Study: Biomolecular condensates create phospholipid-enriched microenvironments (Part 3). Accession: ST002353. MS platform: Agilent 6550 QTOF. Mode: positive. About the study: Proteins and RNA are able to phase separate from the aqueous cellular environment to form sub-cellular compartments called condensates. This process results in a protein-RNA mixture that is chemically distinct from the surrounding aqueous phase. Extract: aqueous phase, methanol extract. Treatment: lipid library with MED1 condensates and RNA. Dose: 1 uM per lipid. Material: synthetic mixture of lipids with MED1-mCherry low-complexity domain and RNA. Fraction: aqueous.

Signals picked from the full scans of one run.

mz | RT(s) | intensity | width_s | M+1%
307.123 | 638 | 1.3e6 | 5 | 14
681.189 | 638 | 4.0e4 | 4 | -
351.152 | 639 | 8.6e5 | 12 | 16
623.137 | 639 | 4.4e5 | 12 | 22
915.227 | 639 | 2.2e5 | 12 | 35
331.046 | 639 | 1.6e5 | 13 | -
937.207 | 639 | 4.1e4 | 6 | -
315.081 | 640 | 1.1e6 | 9 | 11
247.093 | 649 | 6.9e4 | 23 | -
160.061 | 650 | 3.4e5 | 20 | -
132.066 | 650 | 1.2e5 | 19 | -
294.171 | 651 | 2.7e5 | 12 | -
293.101 | 652 | 2.3e7 | 44 | 20
235.094 | 658 | 3.5e6 | 6 | 8
331.046 | 658 | 1.2e5 | 7 | -
187.072 | 665 | 1.4e6 | 10 | 8
249.108 | 668 | 1.8e5 | 10 | 11
177.087 | 675 | 1.7e5 | 9 | -
118.086 | 679 | 2.4e5 | 42 | -
191.103 | 682 | 4.0e4 | 10 | -
352.155 | 685 | 5.4e4 | 134 | -
351.152 | 694 | 3.5e5 | 133 | -
370.163 | 706 | 3.1e5 | 11 | 16
191.103 | 706 | 1.3e5 | 10 | 9
277.190 | 708 | 1.2e5 | 68 | 20
173.092 | 709 | 4.6e4 | 139 | -
365.167 | 720 | 2.8e5 | 145 | 16
189.087 | 722 | 1.4e5 | 184 | -
368.255 | 722 | 7.5e4 | 150 | -
148.097 | 722 | 4.6e4 | 10 | -
177.088 | 724 | 1.1e6 | 10 | 6
59.059 | 728 | 3.1e5 | 172 | -
351.228 | 732 | 2.6e5 | 176 | 21
369.240 | 732 | 1.8e5 | 172 | 22
205.118 | 733 | 8.6e4 | 10 | -
383.254 | 745 | 1.3e5 | 179 | -
283.203 | 745 | 5.0e4 | 86 | -
184.134 | 745 | 4.0e4 | 10 | -
335.233 | 748 | 4.8e4 | 179 | -
129.066 | 756 | 5.9e5 | 18 | 7
157.108 | 767 | 1.5e5 | 13 | 8
463.215 | 767 | 4.6e4 | 13 | -
224.128 | 787 | 2.9e5 | 29 | -
194.117 | 800 | 6.9e4 | 17 | -
385.091 | 830 | 5.0e4 | 84 | -
399.071 | 838 | 5.3e4 | 24 | -
142.116 | 847 | 3.1e5 | 23 | -
450.307 | 847 | 5.4e4 | 22 | -
365.255 | 847 | 5.2e4 | 25 | 21
531.201 | 848 | 2.3e5 | 18 | 18
433.281 | 848 | 2.0e5 | 26 | 27
112.086 | 848 | 6.1e4 | 23 | -
465.308 | 849 | 1.7e5 | 27 | 28
141.114 | 850 | 4.6e6 | 23 | -
451.293 | 850 | 3.4e5 | 24 | 23
417.286 | 850 | 1.0e5 | 30 | 27
85.075 | 850 | 9.0e4 | 24 | -
42.032 | 850 | 4.1e4 | 24 | -
321.130 | 885 | 1.2e6 | 325 | 13
187.071 | 885 | 4.8e4 | 110 | -
258.110 | 889 | 8.4e4 | 11 | -
385.091 | 907 | 6.2e4 | 119 | -
307.115 | 950 | 1.5e7 | 136 | 13
292.114 | 951 | 1.2e5 | 335 | -
118.122 | 951 | 8.9e4 | 22 | -
293.173 | 952 | 7.8e5 | 350 | -
237.112 | 955 | 1.9e5 | 290 | -
174.076 | 955 | 7.4e4 | 132 | -
351.152 | 1003 | 9.6e4 | 42 | 17
315.081 | 1005 | 3.4e6 | 46 | 10
329.097 | 1009 | 5.4e6 | 46 | 11
365.167 | 1009 | 1.6e5 | 43 | 16
314.096 | 1012 | 9.8e4 | 43 | -
344.115 | 1019 | 7.8e4 | 49 | -
343.112 | 1024 | 5.6e5 | 50 | -
367.094 | 1029 | 7.5e4 | 274 | -
369.239 | 1030 | 3.2e5 | 58 | 22
346.010 | 1048 | 1.3e5 | 42 | -
367.992 | 1053 | 6.2e4 | 43 | 15
147.113 | 1071 | 3.9e4 | 28 | 7
381.026 | 1078 | 5.1e4 | 79 | 14
104.992 | 1079 | 3.8e5 | 78 | -
268.999 | 1080 | 2.2e5 | 56 | -
186.996 | 1082 | 2.8e5 | 66 | -
64.015 | 1082 | 9.8e4 | 122 | -
337.062 | 1087 | 2.0e5 | 131 | -
359.044 | 1088 | 1.0e5 | 107 | 13
373.060 | 1095 | 4.0e4 | 97 | -
247.131 | 1097 | 1.2e5 | 120 | -
351.078 | 1097 | 7.5e4 | 127 | -
315.157 | 1098 | 1.0e5 | 112 | -
299.162 | 1107 | 8.2e4 | 124 | -
347.183 | 1114 | 2.7e5 | 124 | 19
334.171 | 1123 | 5.0e4 | 69 | -
333.168 | 1126 | 2.7e5 | 67 | -
343.112 | 1146 | 6.9e5 | 92 | 14
314.096 | 1162 | 1.1e5 | 95 | -
329.097 | 1166 | 6.4e6 | 100 | 11
331.101 | 1171 | 1.3e5 | 102 | -
315.081 | 1188 | 3.8e6 | 115 | 10
317.085 | 1192 | 7.4e4 | 122 | -
294.102 | 1242 | 3.0e5 | 200 | 19
293.099 | 1251 | 2.7e6 | 194 | -
160.059 | 1257 | 5.0e4 | 336 | -
352.154 | 1283 | 4.0e4 | 157 | -
351.151 | 1287 | 2.7e5 | 156 | -
365.167 | 1306 | 5.5e5 | 307 | 17
370.241 | 1376 | 2.0e5 | 321 | -
369.238 | 1383 | 9.0e5 | 335 | -
313.983 | 1383 | 9.8e4 | 169 | -
318.938 | 1383 | 4.4e4 | 168 | -
292.113 | 1408 | 1.1e5 | 279 | -
307.114 | 1409 | 1.2e7 | 311 | -
308.117 | 1413 | 1.5e6 | 300 | -
309.118 | 1426 | 2.6e5 | 304 | 10
174.075 | 1433 | 5.9e4 | 307 | -
321.129 | 1434 | 1.3e6 | 337 | 13
235.091 | 1460 | 1.2e5 | 162 | -
351.151 | 1494 | 6.9e4 | 120 | -
315.079 | 1514 | 8.2e5 | 75 | -
209.116 | 1516 | 4.0e4 | 420 | -
316.081 | 1518 | 9.1e4 | 78 | 21
225.148 | 1527 | 5.1e5 | 430 | 16
221.116 | 1527 | 4.0e5 | 262 | 15
277.180 | 1527 | 3.2e5 | 187 | 19
251.236 | 1530 | 2.2e5 | 184 | -
161.094 | 1530 | 1.5e5 | 174 | -
203.105 | 1530 | 1.3e5 | 175 | -
219.136 | 1530 | 6.2e4 | 277 | -
299.160 | 1530 | 5.7e4 | 46 | -
247.128 | 1530 | 5.0e4 | 40 | -
347.181 | 1530 | 4.2e4 | 46 | -
237.220 | 1531 | 1.3e5 | 188 | 18
279.158 | 1531 | 4.5e4 | 238 | -
169.084 | 1532 | 4.4e4 | 192 | -
252.239 | 1533 | 3.9e4 | 185 | -
283.201 | 1547 | 3.3e5 | 53 | 17
379.181 | 1549 | 3.9e4 | 26 | -
59.059 | 1551 | 1.3e6 | 280 | 2
351.227 | 1551 | 6.5e5 | 46 | 22
383.254 | 1552 | 6.6e5 | 324 | 22
335.233 | 1552 | 4.4e5 | 27 | 22
343.222 | 1552 | 4.9e4 | 19 | 23
170.128 | 1553 | 1.1e6 | 8 | 9
265.177 | 1553 | 2.1e5 | 7 | 16
156.113 | 1553 | 7.3e4 | 5 | -
111.091 | 1553 | 6.3e4 | 9 | -
359.083 | 1553 | 4.6e4 | 7 | 13
155.128 | 1554 | 1.3e6 | 4 | -
345.067 | 1554 | 2.4e5 | 14 | 12
102.127 | 1554 | 1.8e5 | 3 | -
331.052 | 1554 | 1.5e5 | 12 | 12
104.106 | 1554 | 7.8e4 | 4 | -
185.139 | 1554 | 7.4e4 | 4 | -
115.122 | 1554 | 7.1e4 | 4 | -
315.135 | 1554 | 4.9e4 | 18 | 18
88.111 | 1554 | 4.2e4 | 4 | -
322.236 | 1555 | 2.1e5 | 4 | -
338.230 | 1555 | 2.0e5 | 5 | -
46.062 | 1555 | 1.8e5 | 5 | -
270.204 | 1555 | 1.5e5 | 3 | -
330.226 | 1555 | 4.4e4 | 4 | -
356.239 | 1556 | 9.1e4 | 14 | 26
371.249 | 1556 | 5.2e4 | 368 | -
346.006 | 1557 | 4.7e4 | 78 | -
161.091 | 1563 | 2.5e5 | 49 | 14
343.106 | 1563 | 1.6e5 | 50 | -
237.216 | 1565 | 2.6e5 | 49 | 18
302.191 | 1565 | 1.1e5 | 48 | -
252.235 | 1565 | 7.2e4 | 49 | 16
165.085 | 1565 | 5.5e4 | 49 | -
329.091 | 1566 | 1.1e6 | 49 | 12
294.201 | 1566 | 5.9e5 | 48 | -
277.175 | 1566 | 5.8e5 | 49 | 19
235.164 | 1566 | 4.2e5 | 49 | -
223.200 | 1566 | 3.9e5 | 49 | -
235.171 | 1567 | 4.2e5 | 18 | 16
203.108 | 1567 | 2.4e5 | 18 | -
224.210 | 1567 | 7.0e4 | 18 | -
346.011 | 1567 | 4.5e4 | 18 | -
251.232 | 1568 | 3.9e5 | 49 | -
315.075 | 1568 | 2.7e5 | 50 | -
309.201 | 1568 | 2.1e5 | 48 | -
279.154 | 1568 | 8.1e4 | 49 | -
238.138 | 1568 | 6.1e4 | 49 | -
161.097 | 1570 | 2.6e5 | 18 | 14
330.100 | 1570 | 1.3e5 | 18 | -
222.122 | 1570 | 1.2e5 | 18 | 13
149.024 | 1570 | 8.4e4 | 18 | -
291.196 | 1570 | 5.8e4 | 18 | 25
165.092 | 1570 | 5.4e4 | 18 | -
165.055 | 1570 | 5.0e4 | 18 | -
249.186 | 1570 | 4.1e4 | 18 | 20
310.198 | 1571 | 2.4e5 | 50 | -
209.184 | 1571 | 1.3e5 | 49 | -
224.203 | 1572 | 7.0e4 | 49 | -
310.204 | 1573 | 2.5e5 | 18 | -
310.237 | 1573 | 1.1e5 | 18 | -
265.181 | 1573 | 6.4e4 | 18 | -
149.060 | 1574 | 4.4e4 | 18 | -
